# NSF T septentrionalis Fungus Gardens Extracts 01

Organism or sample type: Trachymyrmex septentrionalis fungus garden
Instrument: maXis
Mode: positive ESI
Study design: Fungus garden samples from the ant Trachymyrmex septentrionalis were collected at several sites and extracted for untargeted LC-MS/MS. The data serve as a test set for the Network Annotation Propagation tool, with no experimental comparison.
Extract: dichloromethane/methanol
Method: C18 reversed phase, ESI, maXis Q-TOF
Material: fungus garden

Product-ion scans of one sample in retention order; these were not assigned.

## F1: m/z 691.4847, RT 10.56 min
691.4862	91
689.5849	15
689.5322	39
689.5068	37
689.4183	16
579.3536	40
576.5091	17
575.5114	16
566.3531	26
565.3449	100
467.2346	15
453.2187	50
439.2071	17
335.3078	26
327.0812	18
270.2243	14
251.0509	20
249.1792	15

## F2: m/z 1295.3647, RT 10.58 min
504.1097	13
446.1193	30
445.1238	43
431.0820	26
430.0875	36
429.0901	51
373.0872	18
372.0991	21
371.1003	84
359.0295	32
357.0654	32
356.0663	27
355.0703	100
341.0203	15
299.0610	56
297.0792	26
239.0894	15
221.0797	13

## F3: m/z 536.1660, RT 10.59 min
534.5098	13
418.0476	8
415.0321	15
359.0246	23
349.3171	8
344.9774	17
341.0277	8
302.2651	8
300.0632	41
299.0623	100
283.2828	13
282.2778	39
281.0509	23
264.2607	8
239.0965	16
225.0408	15
222.0860	10
219.0754	8

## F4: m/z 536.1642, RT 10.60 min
417.0319	12
415.0287	26
400.9940	8
359.0259	10
346.9679	9
345.9787	9
344.9721	27
326.9659	22
302.0649	8
301.0516	16
300.0600	26
299.0622	100
285.0005	8
283.0204	12
282.2802	17
281.2915	9
281.0507	48
225.0447	18

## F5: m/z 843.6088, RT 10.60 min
843.6094	100
841.6447	16
840.6132	15
839.6646	8
839.5983	7
784.6124	8
783.5810	30
768.6046	7
725.6249	7
719.5117	11
705.4946	14
703.4693	8
679.5861	7
645.6074	10
608.4373	10
436.2855	9
423.2730	8
218.1869	9

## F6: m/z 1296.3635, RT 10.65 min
503.1086	22
447.1204	15
446.1249	22
445.1177	34
432.0893	10
431.0843	26
430.0892	29
429.0903	89
373.0889	24
372.1005	31
371.1026	100
359.0289	21
357.0721	14
356.0709	42
355.0712	97
301.0627	11
300.0640	15
299.0611	38

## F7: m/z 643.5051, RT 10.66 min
640.3945	8
499.3801	9
498.3926	12
497.3852	37
366.1977	40
365.1916	100
363.2142	11
353.2634	19
338.2399	17
337.2347	73
307.2028	7
268.1885	10
265.1709	9
210.1537	8
194.1203	10
193.1190	34
178.1030	11
177.0892	89

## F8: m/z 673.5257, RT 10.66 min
671.4924	23
670.6162	18
652.6443	20
561.4871	27
559.4651	16
497.3842	34
409.2962	20
387.0999	17
353.2607	15
337.2358	100
321.1836	17
297.2479	17
265.1747	79
256.1042	16
231.1535	15
216.1165	20
193.1204	36
177.0868	97

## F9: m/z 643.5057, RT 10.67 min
574.2540	10
498.3816	14
497.3863	21
403.3598	8
375.1885	8
366.1977	24
365.1957	100
362.3389	8
354.2690	11
353.2657	22
338.2318	9
337.2331	71
287.2685	8
209.1501	14
202.0177	8
193.1192	36
178.0906	10
177.0901	64

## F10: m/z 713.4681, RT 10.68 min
713.4642	100
711.5639	6
711.4959	4
692.4867	4
581.3605	5
573.4846	4
567.3459	5
440.1954	4
317.2007	3
315.2127	4
277.2271	4
251.1043	4
241.1948	3
225.0900	4
215.0492	3
213.1668	3
193.0985	4
187.1418	3

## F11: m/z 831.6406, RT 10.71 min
829.6606	9
828.7454	9
817.6274	11
807.9998	8
771.5861	8
707.5229	10
706.5004	41
705.5009	79
622.2753	9
580.3745	11
579.3614	23
403.2430	9
353.2863	11
312.2926	13
311.2858	30
310.2775	24
309.2765	100
291.1991	8

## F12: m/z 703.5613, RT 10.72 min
703.5641	100
701.6011	12
701.5430	11
701.4307	11
691.4794	20
686.5400	12
595.4057	10
594.3946	10
590.4909	11
589.4849	36
580.3606	12
579.3591	11
564.5127	19
563.5002	70
530.3725	12
453.2140	16
437.3428	10
185.1001	10
